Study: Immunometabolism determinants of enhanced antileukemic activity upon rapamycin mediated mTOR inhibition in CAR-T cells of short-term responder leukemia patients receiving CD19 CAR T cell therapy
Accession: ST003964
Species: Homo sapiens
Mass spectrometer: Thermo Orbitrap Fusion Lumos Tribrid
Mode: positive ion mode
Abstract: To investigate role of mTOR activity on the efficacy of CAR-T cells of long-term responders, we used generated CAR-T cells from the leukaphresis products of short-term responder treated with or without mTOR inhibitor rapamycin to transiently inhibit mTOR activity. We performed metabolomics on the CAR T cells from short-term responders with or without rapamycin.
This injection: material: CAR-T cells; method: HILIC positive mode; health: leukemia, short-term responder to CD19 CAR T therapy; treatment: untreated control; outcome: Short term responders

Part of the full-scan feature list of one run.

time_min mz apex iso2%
14.58 158.996 1.8e5 -
14.59 125.107 6.0e5 -
14.59 141.005 3.3e5 -
14.60 199.181 1.1e5 -
14.61 124.087 2.2e5 -
14.61 198.951 1.4e5 -
14.63 179.035 1.0e6 -
14.64 102.128 4.3e5 -
14.65 151.097 8.6e5 -
14.65 309.992 1.2e5 -
14.66 259.960 1.2e5 -
14.68 139.018 2.7e5 -
14.69 97.991 4.2e5 -
14.69 124.087 2.6e5 -
14.69 168.123 2.1e5 -
14.71 102.128 4.8e5 -
14.71 171.149 2.9e5 -
14.72 106.086 5.0e5 -
14.73 182.032 4.5e5 -
14.73 97.991 4.4e5 -
14.73 98.975 3.5e5 -
14.73 185.021 1.7e5 -
14.74 125.107 6.8e5 -
14.74 97.065 1.4e5 -
14.75 240.144 1.6e5 -
14.76 195.123 1.2e6 -
14.76 130.159 3.9e5 -
14.76 173.079 3.1e5 -
14.77 297.991 6.3e5 -
14.77 154.005 2.5e5 -
14.77 201.026 1.6e5 -
14.78 338.967 2.8e5 -
14.80 125.107 6.4e5 -
14.80 124.087 2.3e5 -
14.81 97.991 4.4e5 -
14.81 228.196 2.3e5 -
14.81 371.101 2.2e5 -
14.81 354.940 1.7e5 -
14.82 139.988 4.2e5 -
14.82 218.934 3.5e5 -
14.82 223.118 1.6e5 -
14.82 268.999 2.4e5 -
14.84 106.086 4.9e5 -
14.84 199.999 2.4e5 -
14.85 178.123 1.9e5 -
14.85 162.009 1.6e5 -
14.86 262.982 5.0e5 -
14.87 222.006 1.7e5 -
14.88 124.087 2.8e5 -
14.90 181.033 4.2e5 -
14.91 217.105 4.5e5 -
14.91 139.018 2.6e5 -
14.91 338.342 1.4e5 -
14.91 259.961 1.2e5 -
14.93 74.096 1.0e6 -
14.93 125.107 6.7e5 -
14.93 288.254 3.1e5 -
14.95 106.086 5.1e5 -
14.95 186.995 2.6e5 -
14.96 97.991 3.5e5 -
14.97 89.060 1.7e5 -
14.98 149.060 1.3e5 -
14.98 311.186 1.3e5 -
15.01 113.071 2.2e5 -
15.01 102.055 5.7e5 -
15.01 119.081 5.2e5 -
15.01 74.060 4.7e5 -
15.01 196.119 3.9e5 -
15.01 129.102 3.7e5 -
15.01 99.068 3.5e5 -
15.01 98.076 3.0e5 -
15.01 100.039 3.0e5 -
15.01 86.060 2.6e5 -
15.01 87.055 2.3e5 -
15.01 89.071 2.0e5 -
15.01 123.055 1.8e5 -
15.01 111.079 1.8e5 -
15.02 72.068 2.9e5 -
15.02 80.049 1.3e5 -
15.02 70.065 1.2e5 -
15.03 127.086 6.0e5 -
15.03 130.097 5.5e5 -
15.03 101.107 3.5e5 -
15.03 109.076 3.3e5 -
15.03 114.066 2.5e5 -
15.04 72.081 7.5e5 -
15.04 86.060 4.1e5 -
15.04 95.060 2.8e5 -
15.04 76.039 1.8e5 -
15.05 129.102 6.5e5 -
15.05 130.134 6.2e5 -
15.05 113.071 4.8e5 -
15.05 123.055 2.2e5 -
15.05 84.044 1.8e5 -
15.05 132.113 1.8e5 -
15.05 86.084 1.6e5 -
15.06 103.087 1.4e6 -
15.06 119.081 7.6e5 -
15.06 101.107 4.6e5 -
15.06 99.092 4.5e5 -
15.06 87.055 3.7e5 -
15.06 75.055 3.6e5 -
15.06 117.102 3.0e5 -
15.06 70.065 2.6e5 -
15.06 76.039 2.1e5 -
15.06 96.056 1.8e5 -
15.07 113.107 6.3e5 -
15.07 115.087 3.6e5 -
15.07 80.131 3.2e5 -
15.08 130.097 7.1e5 -
15.08 98.075 3.4e5 -
15.09 179.093 1.2e6 -
15.09 72.081 9.8e5 -
15.09 125.084 5.9e5 -
15.09 239.114 3.2e5 -
15.11 98.047 4.2e5 -
15.11 123.056 1.6e5 -
15.11 121.064 1.5e5 -
15.12 81.045 1.1e6 -
15.12 99.079 8.6e5 -
15.12 99.092 6.4e5 -
15.12 89.071 6.3e5 -
15.12 114.066 4.1e5 -
15.13 72.068 8.6e5 -
15.13 130.097 8.3e5 -
15.13 129.102 8.3e5 -
15.13 127.086 7.3e5 -
15.13 109.076 5.1e5 -
15.13 128.082 4.6e5 -
15.13 104.071 3.9e5 -
15.13 105.102 1.7e5 -
15.14 125.084 1.2e6 -
15.14 97.076 9.3e5 -
15.14 99.079 7.2e5 -
15.14 139.074 6.0e5 -
15.14 111.067 3.6e5 -
15.14 153.077 3.1e5 -
15.14 97.063 2.0e5 -
15.14 141.066 2.0e5 -
15.15 81.045 1.4e6 -
15.15 98.047 5.5e5 -
15.15 95.060 3.6e5 -
15.15 202.109 2.9e5 -
15.16 72.081 1.3e6 -
15.16 114.103 1.2e6 -
15.16 119.082 1.1e6 -
15.16 89.071 1.0e6 -
15.16 99.092 8.2e5 -
15.16 86.060 6.7e5 -
15.16 101.107 6.6e5 -
15.16 74.060 6.3e5 -
15.16 89.107 4.1e5 -
15.16 104.071 4.0e5 -
15.16 114.091 1.9e5 -
15.16 111.055 1.8e5 -
15.16 76.076 1.6e5 -
15.16 130.086 1.5e5 -
15.17 113.107 1.2e6 -
15.17 130.097 1.1e6 -
15.17 115.087 6.0e5 -
15.17 110.071 5.8e5 -
15.17 117.102 4.9e5 -
15.17 125.071 3.2e5 -
15.18 107.060 1.1e5 -
15.18 102.055 9.5e5 -
15.18 80.049 2.4e5 -
15.18 86.084 2.1e5 -
15.18 125.092 1.4e5 -
15.18 121.084 1.4e5 -
15.18 152.082 1.4e5 -
15.19 125.084 1.1e6 -
15.19 72.081 1.1e6 -
15.19 124.092 8.5e5 -
15.19 72.068 7.2e5 -
15.19 124.094 4.5e5 -
15.19 124.097 3.0e5 -
15.19 100.087 2.8e5 -
15.19 137.095 2.2e5 -
15.19 111.055 1.9e5 -
15.19 103.123 1.5e5 -
15.19 137.132 1.4e5 -
15.19 180.096 1.3e5 -
15.20 86.060 6.5e5 -
15.20 112.051 4.1e5 -
15.20 176.118 1.4e5 -
15.21 84.081 4.6e5 -
15.21 82.052 3.7e5 -
15.21 116.071 1.5e5 -
15.21 87.094 1.3e5 -
15.22 101.107 6.6e5 -
15.22 111.055 2.1e5 -
15.22 97.065 1.5e5 -
15.23 87.055 7.0e5 -
15.23 128.082 6.8e5 -
15.23 86.079 3.0e5 -
15.23 147.113 1.4e5 -
15.23 297.083 1.4e5 -
15.24 114.103 1.4e6 -
15.24 119.082 1.0e6 -
15.24 113.107 1.0e6 -
15.24 89.071 8.3e5 -
15.24 115.087 6.3e5 -
15.24 150.103 4.0e5 -
15.24 373.099 4.0e5 -
15.24 70.065 3.9e5 -
15.24 356.070 2.0e5 -
15.24 107.060 1.5e5 -
15.24 124.077 1.4e5 -
15.25 99.092 8.0e5 -
15.25 140.118 4.0e5 -
15.26 98.975 7.1e5 -
15.26 97.065 1.8e5 -
15.29 107.086 1.4e5 -
15.29 326.306 1.2e5 -
15.30 354.337 2.7e5 -
15.30 336.326 2.2e5 -
15.30 109.101 2.0e5 -
15.31 88.076 1.4e6 -
15.31 129.102 1.3e6 11
15.31 101.107 1.3e6 -
15.31 138.102 1.2e6 -
15.31 169.145 1.2e6 -
15.31 74.060 1.1e6 -
15.31 127.086 1.1e6 -
15.31 115.087 1.1e6 -
15.31 152.118 9.5e5 32
15.31 136.087 9.2e5 -
15.31 163.098 8.9e5 -
15.31 150.103 8.9e5 21
15.31 145.097 8.7e5 -
15.31 169.108 8.4e5 -
15.31 84.056 8.3e5 -
15.31 154.098 8.1e5 -
15.31 124.092 7.3e5 -
15.31 70.065 7.2e5 -
15.31 82.053 7.2e5 -
15.31 154.134 7.1e5 -
15.31 355.070 6.8e5 -
15.31 167.093 6.7e5 -
15.31 72.068 6.2e5 -
15.31 84.081 6.1e5 -
15.31 117.066 5.9e5 -
15.31 76.039 5.7e5 -
15.31 86.096 5.6e5 -
15.31 86.084 5.5e5 -
15.31 144.077 5.4e5 -
15.31 96.081 5.2e5 -
15.31 143.082 5.2e5 -
15.31 125.107 5.1e5 -
15.31 115.123 4.9e5 -
15.31 181.145 4.9e5 -
15.31 158.092 4.7e5 -
15.31 156.077 4.1e5 -
15.31 96.056 4.1e5 -
15.31 132.113 4.1e5 -
15.31 100.076 3.9e5 -
15.31 168.113 3.7e5 -
15.31 115.050 3.7e5 -
15.31 138.066 3.6e5 -
15.31 127.123 3.5e5 -
15.31 81.070 3.5e5 -
15.31 185.140 3.4e5 -
15.31 104.071 3.2e5 -
15.31 156.150 3.2e5 -
15.31 102.091 3.2e5 -
15.31 116.118 3.0e5 -
15.31 131.118 3.0e5 -
15.31 196.119 3.0e5 -
15.31 106.078 2.8e5 -
15.31 164.118 2.8e5 -
15.31 146.129 2.7e5 -
15.31 91.054 2.7e5 -
15.31 158.129 2.7e5 -
15.31 193.145 2.7e5 -
15.31 170.129 2.7e5 -
15.31 131.081 2.7e5 -
15.31 210.135 2.5e5 -
15.31 152.082 2.4e5 -
15.31 146.092 2.4e5 -
15.31 170.092 2.4e5 -
15.31 129.066 2.4e5 -
15.31 195.124 2.3e5 -
15.31 166.134 2.3e5 -
15.31 157.145 2.2e5 -
15.31 124.051 2.2e5 -
15.31 116.082 2.1e5 -
15.31 183.160 2.0e5 -
15.31 172.108 2.0e5 -
15.31 141.102 1.9e5 -
15.31 96.068 1.8e5 -
15.31 168.150 1.7e5 -
15.31 86.073 1.7e5 -
15.31 183.088 1.7e5 -
15.31 139.087 1.7e5 -
15.31 223.064 1.6e5 -
15.31 185.103 1.6e5 -
15.31 102.066 1.5e5 -
15.31 220.119 1.5e5 -
15.31 187.119 1.4e5 -
15.31 199.155 1.4e5 -
15.31 172.144 1.4e5 -
15.31 133.097 1.4e5 -
15.31 93.070 1.3e5 -
15.31 173.103 1.3e5 -
15.31 132.077 1.3e5 -
15.31 209.140 1.3e5 -
15.31 211.119 1.2e5 -
15.31 139.112 1.2e5 -
15.31 357.067 1.2e5 -
15.31 197.176 1.2e5 -
15.31 182.129 1.2e5 -
15.31 182.140 1.2e5 -
15.31 143.107 1.2e5 -
15.31 206.104 1.1e5 -
15.31 105.066 1.1e5 -
15.31 199.119 1.1e5 -
15.31 161.092 1.1e5 -
15.31 79.042 1.1e5 -
15.31 86.071 1.1e5 -
15.31 120.056 1.1e5 -
15.32 128.082 1.2e6 -
15.32 167.129 1.2e6 -
15.32 140.118 1.1e6 -
15.32 165.113 1.0e6 -
15.32 98.975 9.1e5 -
15.32 144.113 8.5e5 -
15.32 86.060 8.4e5 -
15.32 95.060 7.6e5 -
15.32 194.140 7.5e5 -
15.32 117.102 7.4e5 -
15.32 157.108 6.5e5 -
15.32 171.124 6.4e5 -
15.32 156.113 6.3e5 -
15.32 139.098 5.9e5 -
15.32 192.124 5.7e5 -
15.32 179.129 5.3e5 -
15.32 125.071 5.1e5 -
15.32 155.093 5.1e5 -
15.32 149.082 5.0e5 -
15.32 82.065 4.8e5 -
15.32 80.049 4.7e5 -
15.32 142.134 4.7e5 -
15.32 100.087 4.5e5 -
15.32 183.124 4.4e5 -
15.32 84.044 4.4e5 -
15.32 75.055 4.4e5 -
15.32 181.108 4.1e5 -
15.32 171.160 4.1e5 -
15.32 165.077 3.9e5 -
15.32 196.156 3.8e5 -
15.32 178.109 3.8e5 -
15.32 173.140 3.7e5 -
15.32 94.065 3.6e5 -
15.32 177.114 3.6e5 -
15.32 139.123 3.2e5 -
15.32 141.113 3.2e5 -
15.32 206.140 3.2e5 -
15.32 180.124 3.1e5 -
15.32 108.056 2.9e5 -
15.32 107.060 2.8e5 -
15.32 161.082 2.7e5 -
15.32 197.140 2.6e5 -
15.32 166.097 2.6e5 -
15.32 191.129 2.6e5 -
15.32 190.109 2.5e5 -
15.32 204.124 2.3e5 -
15.32 100.051 2.2e5 -
15.32 73.076 2.2e5 -
15.32 148.087 1.9e5 -
15.32 195.160 1.9e5 -
15.32 142.061 1.9e5 -
15.32 182.092 1.8e5 -
15.32 210.171 1.8e5 -
15.32 193.108 1.8e5 -
15.32 178.134 1.7e5 -
15.32 144.150 1.6e5 -
15.32 160.108 1.6e5 -
15.32 176.093 1.5e5 -
15.32 105.102 1.5e5 -
15.32 198.171 1.5e5 -
15.32 222.171 1.5e5 -
15.32 108.081 1.3e5 -
15.32 141.091 1.2e5 -
15.32 134.071 1.2e5 -
15.32 207.124 1.2e5 -
15.32 159.076 1.1e5 -
15.33 137.082 6.2e5 -
15.33 214.988 4.3e5 -
15.33 208.156 2.8e5 -
15.33 95.086 2.6e5 -
15.33 184.108 2.2e5 -
15.33 208.119 2.2e5 -
15.33 137.107 2.2e5 -
15.33 212.151 1.8e5 -
15.33 220.156 1.6e5 -
15.33 235.167 1.6e5 -
15.33 143.118 1.5e5 -
15.33 233.151 1.5e5 -
15.33 115.075 1.5e5 -
15.33 95.018 1.4e5 -
15.33 71.060 1.4e5 -
15.33 198.135 1.3e5 -
15.33 222.135 1.3e5 -
15.33 166.109 1.2e5 -
15.34 81.045 1.0e6 -
15.34 80.131 4.0e5 -
15.34 194.104 1.5e5 -
15.35 136.022 3.9e5 -
15.36 86.079 5.4e5 -
15.36 93.021 3.0e5 -
15.36 329.005 2.1e5 -
